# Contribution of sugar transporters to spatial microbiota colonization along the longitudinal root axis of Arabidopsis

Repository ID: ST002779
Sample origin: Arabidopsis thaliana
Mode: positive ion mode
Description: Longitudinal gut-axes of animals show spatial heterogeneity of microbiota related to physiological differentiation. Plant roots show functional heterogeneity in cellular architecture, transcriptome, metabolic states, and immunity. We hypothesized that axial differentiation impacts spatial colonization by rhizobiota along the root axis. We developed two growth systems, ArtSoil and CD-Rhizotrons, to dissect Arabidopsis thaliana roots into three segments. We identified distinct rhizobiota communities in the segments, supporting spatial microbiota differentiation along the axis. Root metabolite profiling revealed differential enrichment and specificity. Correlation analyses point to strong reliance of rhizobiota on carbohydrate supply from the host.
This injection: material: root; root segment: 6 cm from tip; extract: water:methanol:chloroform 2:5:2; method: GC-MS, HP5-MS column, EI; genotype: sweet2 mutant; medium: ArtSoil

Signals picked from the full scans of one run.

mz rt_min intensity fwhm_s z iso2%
373.0 13.53 2.5e3 1 - -
315.1 13.53 9.3e3 1 1 -
445.1 13.53 6.8e3 2 1 26
211.0 13.53 5.8e3 4 - -
256.0 13.53 4.3e3 2 - -
314.0 13.54 2.3e3 2 - -
116.0 13.56 1.6e4 2 - -
84.0 13.56 6.4e3 2 - -
140.0 13.56 6.2e3 2 - -
200.0 13.56 2.7e3 2 - -
301.1 13.56 1.7e4 2 - -
362.2 13.56 1.5e4 2 1 17
273.1 13.56 1.5e4 2 1 15
115.0 13.56 1.5e4 2 - -
132.0 13.56 1.3e4 2 - -
188.1 13.56 1.2e4 2 - -
228.1 13.56 1.0e4 2 - -
344.2 13.56 8.8e3 2 - -
172.0 13.56 6.2e3 2 - -
302.1 13.56 6.1e3 2 - -
112.0 13.56 6.0e3 2 - -
61.0 13.56 4.7e3 3 - -
86.0 13.56 4.0e3 2 - -
142.1 13.56 1.7e4 2 - -
272.1 13.56 8.5e3 2 - -
83.1 13.56 7.9e3 2 - -
154.1 13.56 6.8e3 3 - -
202.1 13.56 3.9e3 2 - -
167.0 13.56 3.3e3 2 - -
70.0 13.56 3.3e3 3 - -
98.0 13.56 3.0e3 3 - -
214.1 13.56 2.8e3 3 - -
161.9 13.56 2.1e3 3 - -
173.1 13.57 7.8e3 2 - -
174.1 13.57 5.0e3 3 - -
329.1 13.57 2.7e3 2 - -
162.1 13.57 2.1e3 2 - -
244.1 13.57 1.4e4 2 - -
102.0 13.57 5.5e3 3 - -
303.1 13.57 4.3e3 2 - -
71.1 13.57 3.3e3 3 - -
213.1 13.57 3.3e3 3 - -
91.0 13.57 3.0e3 3 - -
168.1 13.57 2.8e3 2 - -
176.0 13.57 2.1e3 2 - -
90.0 13.57 2.1e3 3 - -
189.0 13.57 1.8e4 2 - -
101.0 13.57 1.7e4 2 - -
119.0 13.57 9.1e3 2 1 16
99.0 13.57 8.7e3 2 - -
144.0 13.57 8.6e3 2 - -
89.0 13.57 8.0e3 2 - -
175.0 13.57 6.9e3 2 - -
190.1 13.57 5.9e3 2 - -
66.0 13.57 5.7e3 170 - -
111.0 13.57 4.9e3 2 - -
85.0 13.57 4.8e3 2 - -
183.0 13.57 4.8e3 2 - -
185.0 13.57 4.4e3 2 - -
256.1 13.57 4.3e3 2 - -
87.0 13.57 3.9e3 3 - -
379.1 13.57 3.5e3 2 1 25
187.0 13.57 3.5e3 2 - -
161.0 13.57 3.4e3 2 - -
343.1 13.57 3.3e3 2 - -
160.1 13.57 3.3e3 2 - -
97.0 13.57 3.1e3 3 - -
181.0 13.57 2.9e3 2 - -
319.1 13.58 1.8e4 2 1 14
134.0 13.58 1.8e4 3 - -
291.1 13.58 1.7e4 2 - -
215.1 13.58 1.5e4 2 - -
159.0 13.58 1.4e4 2 - -
255.1 13.58 1.3e4 2 - -
271.1 13.58 1.2e4 2 - -
177.0 13.58 1.2e4 2 1 16
435.2 13.58 1.2e4 1 1 26
207.0 13.58 1.1e4 2 1 17
346.1 13.58 1.0e4 2 - -
135.0 13.58 1.0e4 2 - -
332.1 13.58 9.1e3 2 - -
81.0 13.58 8.4e3 2 - -
360.2 13.58 6.7e3 2 - -
151.0 13.58 6.5e3 2 - -
141.0 13.58 6.4e3 2 - -
153.0 13.58 5.9e3 2 - -
270.1 13.58 5.7e3 2 - -
242.1 13.58 5.4e3 2 - -
333.1 13.58 4.5e3 2 1 -
109.0 13.58 4.5e3 2 - -
239.0 13.58 4.5e3 2 - -
201.0 13.58 4.4e3 2 - -
199.0 13.58 4.2e3 2 - -
241.1 13.58 4.2e3 2 - -
361.1 13.58 3.9e3 2 - -
67.0 13.58 3.5e3 2 - -
265.0 13.58 2.8e3 2 - -
95.0 13.58 2.7e3 2 - -
392.2 13.58 2.8e3 3 - -
125.0 13.58 2.5e3 2 - -
405.1 13.58 2.5e3 2 - -
122.0 13.58 2.4e3 2 - -
309.1 13.58 2.1e3 2 1 -
392.1 13.58 3.5e3 3 - -
254.0 13.59 2.2e3 2 - -
253.0 13.59 5.9e3 2 - -
292.1 13.62 1.4e4 2 1 15
204.1 13.63 7.9e3 2 - -
349.1 13.63 2.6e3 2 1 17
146.1 13.67 3.1e3 7 - -
150.0 13.68 2.1e3 3 - -
317.1 13.68 1.2e4 2 1 15
201.1 13.68 8.0e3 2 1 -
129.0 13.68 7.5e3 3 - -
152.0 13.68 3.9e3 3 - -
104.0 13.68 3.8e3 2 - -
140.0 13.68 3.8e3 2 - -
83.0 13.68 2.7e3 2 - -
97.0 13.68 2.5e3 3 - -
221.1 13.69 1.2e4 2 1 13
103.0 13.69 1.1e4 2 - -
251.1 13.69 8.1e3 2 1 -
247.1 13.69 6.1e3 2 - -
310.1 13.69 3.3e3 1 1 -
253.0 13.69 2.8e3 2 - -
193.0 13.69 2.5e3 2 - -
199.0 13.69 2.3e3 3 - -
257.1 13.69 5.6e3 3 - -
220.0 13.69 2.5e3 2 - -
172.0 13.69 2.1e3 3 - -
188.1 13.70 5.3e3 2 - -
356.1 13.70 2.2e3 2 - -
174.0 13.70 2.6e3 4 - -
299.0 13.71 6.4e3 2 - -
314.1 13.73 3.4e3 2 - -
276.0 13.74 2.3e3 3 - -
292.1 13.75 1.7e4 2 - -
305.1 13.75 4.0e3 2 1 -
307.1 13.75 3.8e3 2 1 -
277.1 13.75 2.6e3 2 - -
293.1 13.75 5.7e3 2 - -
205.1 13.75 3.6e3 3 - -
333.1 13.75 2.9e3 2 - -
294.1 13.75 2.9e3 2 - -
204.0 13.79 3.8e3 2 - -
118.0 13.80 8.1e3 2 - -
280.1 13.80 4.7e3 2 - -
309.1 13.80 4.0e3 2 1 16
65.0 13.82 4.7e3 2 - -
93.0 13.82 7.0e3 2 - -
94.0 13.82 5.0e3 2 - -
91.0 13.83 8.8e3 2 - -
119.0 13.83 3.4e3 3 - -
133.0 13.84 1.2e4 2 - -
116.0 13.84 3.9e3 2 - -
307.1 13.84 2.8e3 3 1 -
115.0 13.84 2.7e3 3 - -
174.1 13.84 2.3e3 3 - -
128.1 13.84 8.7e3 2 - -
244.1 13.84 8.3e3 2 - -
172.1 13.84 4.8e3 2 - -
89.0 13.84 3.6e3 6 - -
334.2 13.85 1.6e4 2 1 17
258.1 13.85 5.1e3 2 - -
245.0 13.85 2.6e3 2 - -
302.1 13.85 8.0e3 3 1 17
276.1 13.85 4.8e3 3 1 12
227.0 13.85 2.0e3 3 - -
392.2 13.85 1.1e4 3 1 17
204.1 13.87 9.0e3 2 - -
205.0 13.87 3.0e3 4 - -
155.0 13.87 1.1e4 2 - -
156.0 13.88 8.2e3 2 - -
267.0 13.88 5.1e3 2 1 -
207.0 13.89 1.3e4 2 1 14
475.0 13.89 4.0e3 2 1 -
327.0 13.89 3.1e3 2 1 -
281.0 13.89 1.4e4 2 1 19
401.0 13.89 9.0e3 2 1 28
295.1 13.89 5.0e3 2 - -
325.0 13.89 4.1e3 2 1 -
459.0 13.89 3.7e3 2 - -
415.0 13.89 2.2e3 2 - -
305.1 13.92 2.2e3 2 - -
270.0 13.92 2.2e3 1 - -
299.0 13.93 3.4e3 2 1 -
246.1 13.93 2.4e3 2 - -
193.0 13.95 5.4e3 2 1 -
370.1 13.96 2.7e3 2 1 15
199.0 13.96 3.4e3 6 - -
174.0 13.97 4.0e3 2 - -
142.1 13.97 6.0e3 3 - -
157.1 13.99 1.3e4 2 1 13
84.0 13.99 2.4e3 3 - -
256.1 13.99 8.3e3 2 - -
141.0 13.99 3.0e3 3 - -
292.1 14.00 3.8e3 3 - -
117.0 14.00 7.5e3 3 - -
333.1 14.00 5.6e3 2 1 29
221.1 14.01 1.0e4 3 - -
